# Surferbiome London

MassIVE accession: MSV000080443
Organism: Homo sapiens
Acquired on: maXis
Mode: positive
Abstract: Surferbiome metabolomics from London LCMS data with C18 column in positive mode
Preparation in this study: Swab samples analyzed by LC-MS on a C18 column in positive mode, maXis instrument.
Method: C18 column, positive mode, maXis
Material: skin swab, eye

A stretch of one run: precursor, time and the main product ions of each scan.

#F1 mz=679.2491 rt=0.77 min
85.0651/3,127.0727/3,198.1138/3,279.7439/3,289.0224/3,290.1895/3,
293.0341/4,337.1054/47,338.1063/18,339.1117/9,340.1264/3,365.1367/100,
365.1864/3,366.1406/28,366.1797/4,367.1454/4,428.8838/3,467.3782/3,
481.9989/3,513.0453/4,529.0164/3,657.7084/3

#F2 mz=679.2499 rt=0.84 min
163.0726/2,164.0778/2,189.9459/2,191.1780/2,199.8186/2,243.1165/2,
260.2505/2,327.7006/2,337.1035/38,337.1446/2,337.3131/2,338.1066/7,
350.6883/2,363.1256/4,365.1360/100,366.1369/21,367.1394/2,367.2319/2,
392.1656/2,493.0857/2,522.0716/2,596.9262/2

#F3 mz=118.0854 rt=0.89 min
99.0408/17,102.0506/13,118.0854/100

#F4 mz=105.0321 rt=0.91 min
105.0326/100,105.0667/33

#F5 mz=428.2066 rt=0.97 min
99.0407/9,105.0299/11,114.0903/100,115.0938/8,118.0858/17,149.0564/29,
167.0334/9,173.0415/10,183.0966/10,193.1177/10,199.1025/12,205.1929/10,
219.0148/10,265.1378/11,267.1562/10,268.1077/11,315.2480/10,359.0797/10,
366.1353/11,369.0585/10,369.1043/8,411.2638/8

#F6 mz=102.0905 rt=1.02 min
79.0128/21,84.9552/21,88.0053/25,97.0274/28,100.0782/10,102.0902/100

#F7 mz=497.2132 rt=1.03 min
105.0320/8,115.0396/17,183.0940/9,185.0780/12,186.0800/7,195.0980/7,
197.0883/8,227.1646/11,263.0930/10,281.1053/14,292.8877/8,299.1119/9,
301.2955/8,327.1862/9,335.1006/8,337.1060/100,337.1779/9,338.1091/31,
348.1393/9,365.1425/35,420.1927/9,461.3555/8

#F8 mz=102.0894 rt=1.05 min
79.0146/100,88.0221/59,92.9283/17,102.0903/35

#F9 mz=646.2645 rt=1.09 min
116.9976/11,149.0590/100,150.0643/17,196.2381/11,260.0903/9,284.0392/8,
286.1403/11,315.1234/44,316.1238/30,317.1217/8,318.9651/9,329.3544/11,
331.1064/8,332.1514/10,333.1477/8,334.1444/8,336.3446/9,337.1013/98,
347.0091/11,365.1323/11,537.0341/9,549.6555/11

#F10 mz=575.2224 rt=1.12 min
121.1011/14,227.1678/13,233.0710/19,261.0530/17,261.1069/37,262.1183/18,
277.2064/18,281.0521/14,299.1465/17,315.1143/19,333.0770/15,337.1047/52,
338.1095/18,341.0253/13,365.1353/100,365.6615/14,366.1371/29,367.1102/13,
374.9671/15,415.0583/14,417.0587/16,479.1622/15

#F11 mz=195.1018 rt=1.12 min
89.0565/36,99.0409/20,101.0510/8,107.0484/36,136.0725/100,137.0165/10,
155.0770/36,161.0911/35,169.0176/33,176.1068/30,177.0815/23,179.0684/33,
188.9556/37

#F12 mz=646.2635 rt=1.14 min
149.0598/100,150.0610/33,151.0888/12,163.0752/12,215.0909/11,218.9298/12,
224.9412/14,252.9874/11,298.1744/12,305.1379/12,305.9962/13,309.0603/14,
315.1229/78,316.1281/11,317.1269/11,329.1778/11,332.1448/30,335.1812/13,
337.0322/14,337.1056/72,380.9999/12,419.1058/15

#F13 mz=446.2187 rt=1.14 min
130.1204/29,131.1178/29,132.1007/64,149.0603/51,165.0561/27,167.1081/36,
233.0795/53,234.0784/30,243.1322/30,247.0658/22,263.1739/29,267.0935/27,
294.9122/28,302.1141/36,306.0483/41,315.0932/24,327.1253/26,337.1031/100,
338.0987/35,343.1026/30,408.2184/21,418.0565/37

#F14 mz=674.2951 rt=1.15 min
149.0589/13,149.0797/15,163.0757/100,163.0980/18,164.0770/30,218.8710/16,
222.1445/19,233.0750/19,295.9201/13,330.1595/14,332.1454/13,333.1642/15,
337.1032/40,342.0246/18,343.1555/47,343.2020/17,344.1531/28,349.1082/20,
365.1346/43,389.1523/13,420.1238/13,474.7993/17

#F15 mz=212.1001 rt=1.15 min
98.0621/7,105.0332/56,106.0348/8,111.0442/10,112.0414/8,124.0723/9,
125.0559/18,140.0676/11,149.0591/100,150.0647/16,151.0350/8,151.1083/8,
152.0359/9,153.0941/7,155.0681/7,162.0310/7,167.0721/7,178.0962/8,
193.1594/9,195.1024/14,195.1309/8,197.1470/10

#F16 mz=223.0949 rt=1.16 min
97.9913/31,100.9892/36,104.0444/11,114.0960/34,120.0839/29,123.0757/25,
139.0344/21,141.1661/39,142.0958/35,159.9679/27,161.0987/30,164.0693/9,
166.0870/19,168.0345/26,174.9928/40,181.9877/38,187.1647/11,200.9725/40,
207.0999/26,207.2086/24,212.0581/38,223.0949/100

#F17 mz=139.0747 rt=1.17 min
91.1092/54,93.0305/100,97.0657/54,98.9539/52,102.9685/38,111.0400/72,
112.0772/35,139.0731/39

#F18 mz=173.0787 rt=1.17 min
85.0671/22,87.8954/13,93.0683/15,95.0909/16,98.0680/18,98.9895/17,
99.0409/19,99.0766/21,101.0051/18,109.0963/15,114.0904/100,115.0960/16,
127.0872/17,129.0524/15,136.9910/15,154.0475/22,154.0796/16,154.0957/16,
155.0694/17,155.1087/23,167.0670/20,170.0478/24

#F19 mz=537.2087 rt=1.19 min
145.0469/11,181.0825/11,185.0793/9,214.0718/14,223.0949/23,225.0786/11,
225.1075/21,257.0381/9,294.2130/10,300.1481/12,311.1854/9,325.0938/8,
337.1035/100,338.1092/17,339.1215/15,347.9543/9,365.1329/17,366.1361/9,
380.1354/10,407.1270/10,473.2503/12,496.9872/15

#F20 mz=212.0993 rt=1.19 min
85.0268/6,99.0410/6,105.0334/45,109.0641/8,111.0400/6,121.0684/8,
125.0599/12,135.0460/8,135.0783/8,137.1260/7,149.0592/100,149.0968/14,
150.0629/7,151.1793/6,167.0699/6,169.0694/8,169.1470/8,175.0297/7,
177.1637/8,193.1181/6,195.1015/6,195.1252/6

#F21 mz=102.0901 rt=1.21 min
84.0817/29,84.9606/30,85.0616/28,85.0762/35,87.9960/9,88.0221/53,
91.0314/33,97.0294/36,102.0912/100

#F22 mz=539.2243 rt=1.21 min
74.9666/12,149.0594/25,191.9981/11,205.0367/11,223.0902/14,225.1126/30,
227.1289/10,238.9751/16,243.1012/13,251.1003/11,254.8056/15,267.1500/12,
274.0318/12,312.1292/15,328.7596/12,337.1044/100,338.1028/32,365.1428/13,
374.1825/12,424.2409/14,492.0097/13,500.1917/12

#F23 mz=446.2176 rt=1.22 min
86.0914/32,105.0382/24,132.1012/87,133.1005/31,149.0919/29,152.0580/27,
161.9956/23,203.0661/26,213.0463/26,234.0900/26,235.0610/25,254.0193/28,
261.1141/27,263.0031/23,273.7160/25,274.3214/33,305.0824/34,315.1568/26,
337.1085/100,340.1414/39,386.9088/33,419.1385/31

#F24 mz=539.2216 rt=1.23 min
136.0688/10,149.0575/15,181.0475/13,181.1251/11,189.0949/11,211.0980/10,
224.0863/13,224.1190/9,225.1092/34,251.1064/10,258.9279/9,283.0284/9,
334.1005/14,336.7512/11,337.1050/100,338.1049/12,353.2130/10,365.1388/18,
366.1376/23,379.1171/9,440.0876/12,441.0096/10

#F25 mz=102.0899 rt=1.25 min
76.9816/2,79.0149/36,88.0221/18,102.0903/100

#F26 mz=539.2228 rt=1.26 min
135.9969/12,149.0572/10,180.0645/15,181.0582/13,185.0899/12,186.7921/11,
197.1274/11,199.1448/10,205.1106/11,206.7965/10,210.9853/12,211.0950/10,
215.0179/9,225.1113/15,226.1078/9,249.0443/11,257.0154/12,281.1787/15,
337.1026/100,338.1001/17,339.1021/9,365.1367/19

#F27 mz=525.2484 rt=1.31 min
143.1164/17,164.9335/22,209.0888/20,215.0762/15,217.0426/19,226.0905/27,
226.1104/20,243.1228/21,244.1188/17,267.0382/18,286.1034/19,296.0500/18,
317.0991/17,328.1291/14,337.1011/51,338.1138/15,353.0786/14,365.0260/24,
365.1347/100,366.1425/16,367.1443/16,469.1549/19

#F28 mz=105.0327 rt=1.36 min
86.8714/3,105.0325/100

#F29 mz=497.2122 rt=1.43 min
125.0951/6,133.0480/6,183.0949/8,185.0819/18,186.0864/5,209.0790/5,
210.0883/5,221.0791/7,223.0965/5,225.0395/6,225.1081/8,239.1593/5,
303.1920/6,317.1131/5,337.1042/100,337.1580/5,337.7296/5,338.1067/21,
349.1489/6,365.1301/7,375.7026/6,381.1821/5

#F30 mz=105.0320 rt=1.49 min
101.0250/29,105.0342/100

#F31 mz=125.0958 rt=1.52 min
83.0839/19,97.0646/32,99.0230/29,106.9722/28,106.9887/23,107.0857/53,
108.0874/19,125.0930/100

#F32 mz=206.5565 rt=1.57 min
85.0285/39,95.0812/50,99.0429/48,105.0328/100,123.0933/35,125.1018/52,
147.0431/47,151.0717/40,159.0966/45,170.0918/60,171.0654/45,174.0684/59,
180.0620/30,187.0926/61,188.0713/39,189.0704/44,194.0667/45,195.0454/38,
197.0075/48

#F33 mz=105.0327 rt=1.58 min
88.0184/31,92.0146/33,97.0255/25,102.0348/31,105.0326/100

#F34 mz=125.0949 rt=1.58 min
108.0545/45,123.0095/38,125.0941/100

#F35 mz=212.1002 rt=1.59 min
95.0831/6,97.9932/5,105.0324/47,107.0443/6,107.0834/5,119.0796/11,
120.0359/7,123.0470/5,132.8648/5,135.0782/6,140.0535/5,147.0768/7,
147.1178/9,149.0592/100,150.0614/6,151.0473/5,153.0946/7,155.0667/11,
155.1869/7,169.0461/5,179.9980/6,193.0876/8

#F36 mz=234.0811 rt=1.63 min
153.0917/25,161.9906/18,177.0129/19,199.0609/22,199.0973/36,199.1282/30,
215.0443/34,216.1257/25,217.0867/25,217.1336/8,218.1135/33,219.1535/25,
231.0855/31,232.0111/17,234.0800/100

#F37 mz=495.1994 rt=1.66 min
111.0776/10,122.0677/8,149.0554/8,165.0944/8,167.0900/8,180.9860/8,
181.0796/9,185.0807/23,194.0495/9,197.0884/8,199.0579/9,263.0738/8,
271.0683/8,272.9928/7,319.0503/9,334.0899/8,337.1063/100,337.1477/13,
338.1126/18,346.0137/8,347.1313/10,384.0984/8

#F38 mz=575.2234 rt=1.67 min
149.0560/16,163.0472/18,197.0744/14,213.1854/13,217.0103/18,217.0338/17,
224.7384/14,233.0767/26,241.0968/14,261.1114/29,278.9963/18,300.0616/16,
303.1306/15,315.1212/15,315.1459/18,336.8715/14,337.1051/81,337.1634/15,
338.1074/18,365.1356/100,366.1417/18,408.1057/16

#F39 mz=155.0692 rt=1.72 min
86.0581/48,95.0502/41,95.0844/68,97.0617/53,109.0652/44,109.0942/100,
111.0786/48,113.9643/98,114.9639/62,116.9869/38,124.0435/56,125.0618/32,
126.0285/46,137.0578/41,137.0980/35,141.0456/41,155.0704/87

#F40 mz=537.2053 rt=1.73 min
82.9409/6,146.0589/6,179.0339/9,199.0594/7,202.9783/6,225.1076/35,
226.1174/7,227.2877/6,237.0308/7,253.0317/6,267.1553/6,315.1177/7,
337.1046/100,338.1084/29,339.1103/7,357.0679/7,365.1371/22,366.1425/12,
389.1210/6,397.0821/6,502.1496/8,519.0967/8

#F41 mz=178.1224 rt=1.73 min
99.0802/100,113.0938/53,119.0502/48,142.0961/39,147.9702/40,148.0065/76,
151.1059/52,159.9707/66,178.1197/88

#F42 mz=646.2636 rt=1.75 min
82.0687/10,105.0321/10,149.0586/100,150.0607/9,198.0635/10,260.2122/8,
287.1500/8,291.0842/9,299.1499/8,305.1329/9,315.1228/39,316.1286/13,
331.2040/9,332.1501/24,333.1586/19,337.1042/27,365.1209/8,388.2234/11,
389.1208/9,429.0981/10,477.1236/10,610.8824/8

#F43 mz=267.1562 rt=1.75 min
75.9093/27,141.0503/23,143.0784/26,146.0828/27,157.1194/27,167.1389/23,
174.0001/27,175.1295/26,181.0743/29,192.9936/23,194.1635/29,209.0380/24,
209.1041/24,231.1307/32,233.2236/29,238.8152/24,249.0600/27,251.1285/26,
257.0888/27,261.0208/38,265.1834/27,267.1581/100

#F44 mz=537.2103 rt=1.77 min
115.0386/8,153.0967/8,155.0707/7,167.0722/9,205.0767/7,223.1009/8,
224.0925/9,225.1102/25,225.1420/9,241.1589/7,247.1535/7,259.9047/8,
264.9863/8,269.0367/8,328.1258/8,337.1057/100,337.1686/14,338.1084/18,
339.1116/12,365.1337/14,382.1223/7,441.1146/7

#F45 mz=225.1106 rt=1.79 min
77.0358/21,109.0714/14,114.0909/13,121.0640/15,123.0780/15,127.0706/13,
133.0689/18,147.0697/14,151.0791/18,151.1011/13,156.9751/16,173.1309/14,
181.0825/13,186.0189/13,195.0233/14,207.1005/14,207.1400/13,208.1110/14,
209.0769/15,209.1187/19,209.1484/24,225.1116/100

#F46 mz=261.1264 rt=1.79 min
97.0236/18,101.0598/16,103.0573/15,105.0322/14,149.0968/15,151.0796/18,
159.1143/14,161.0080/17,165.0971/18,169.0513/14,175.0560/15,185.0441/14,
187.0261/18,187.1049/15,219.0329/18,225.1561/19,227.1200/15,227.1635/16,
228.1337/18,233.2239/16,243.1602/15,261.1298/100

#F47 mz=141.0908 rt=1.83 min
82.0260/98,83.0821/27,97.0617/45,108.0296/56,113.9622/37,123.0754/50,
123.9726/46,124.0988/34,125.0551/41,125.0884/45,128.9507/42,131.0426/55,
137.0165/36,138.9640/4,141.0880/100

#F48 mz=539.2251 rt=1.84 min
199.0971/8,204.0671/7,204.1097/7,223.0965/9,225.1083/24,278.8702/6,
283.1505/9,299.2083/8,307.1481/7,310.1059/7,336.8861/7,337.1051/100,
337.1519/14,338.1086/26,339.1099/7,351.2097/7,352.0745/7,354.1209/8,
355.1246/7,365.1353/22,383.0953/7,499.1516/7

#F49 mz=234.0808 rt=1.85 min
99.0409/42,110.0722/49,126.9696/53,129.0094/36,135.0782/41,142.8716/39,
155.0655/44,157.0820/35,161.0254/31,170.0840/50,174.0709/29,175.1137/42,
181.0368/31,181.0847/41,189.1714/30,195.1036/42,199.0971/49,199.1364/36,
217.1029/45,219.1180/31,222.0378/64,234.0823/100

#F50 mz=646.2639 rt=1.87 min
76.0687/15,103.9206/13,105.0300/17,127.0726/18,148.9388/17,149.0587/100,
163.0725/18,185.0790/14,227.1976/15,243.9044/14,249.0724/14,261.0207/12,
308.1451/18,315.1207/47,316.1259/32,332.1486/31,333.1528/46,337.1072/41,
365.1313/14,366.1318/13,377.0947/16,489.1870/14

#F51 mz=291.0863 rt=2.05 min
123.0431/82,124.0469/33,127.0704/27,139.0368/100,140.0494/17,144.1002/16,
147.0447/27,151.0390/29,157.1119/17,159.0438/17,161.0565/28,163.0370/16,
164.0691/17,165.0520/39,179.0707/17,184.0690/15,208.0734/20,233.0809/16,
238.1275/16,272.1919/16,275.9929/16,291.0825/82

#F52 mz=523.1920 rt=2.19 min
177.0557/7,181.1357/7,195.0970/13,209.0770/20,210.0841/8,211.1007/8,
213.1087/7,235.0454/8,251.1209/27,263.1059/8,267.0478/7,315.1246/8,
319.0714/7,337.1052/100,338.1112/17,339.2056/7,363.1368/8,365.1378/10,
383.0781/8,405.1393/7,416.1197/8,479.1009/7

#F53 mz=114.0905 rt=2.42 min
77.1125/9,96.0784/4,114.0904/100

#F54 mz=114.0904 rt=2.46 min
96.0879/5,102.9382/8,114.0902/100

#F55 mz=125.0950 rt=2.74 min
81.0711/13,83.0477/9,96.0879/8,97.1023/17,107.0845/15,108.0833/5,
118.8952/6,125.0948/100

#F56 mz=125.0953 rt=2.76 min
81.0687/9,83.0876/10,84.9589/7,84.9772/13,91.0540/17,97.0999/27,
107.0463/12,107.0838/22,111.0316/15,125.0955/100

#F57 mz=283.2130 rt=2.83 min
93.0714/7,99.0419/20,112.0862/100,123.0387/11,123.0791/7,125.0929/9,
135.0793/7,139.0718/7,147.0816/14,151.0423/7,153.0891/9,163.1132/7,
167.1062/7,173.1027/7,183.1011/14,184.0826/7,205.1220/18,229.1210/9,
247.1335/17,265.1438/49,267.1651/13,283.2136/100

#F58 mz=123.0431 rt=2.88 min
83.0731/26,91.0258/24,95.0851/17,100.1400/14,102.0306/24,104.0059/17,
105.0729/21,123.0446/100

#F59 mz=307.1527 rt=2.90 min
82.0634/10,111.0861/9,125.0930/10,134.0867/9,139.0508/15,151.0816/10,
153.0893/11,161.1013/9,171.1019/9,181.0531/13,193.1229/10,201.0079/10,
218.1313/10,244.1469/10,253.1330/10,253.1733/10,261.1431/11,265.1472/10,
277.0987/9,305.1351/12,305.1608/13,307.1531/100

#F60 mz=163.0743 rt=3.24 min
83.0838/29,84.9588/20,94.0314/16,104.0442/21,105.0313/62,106.0346/29,
106.0571/8,108.0522/21,109.0256/18,117.0534/29,119.0230/22,127.9615/23,
131.0496/27,163.0757/100
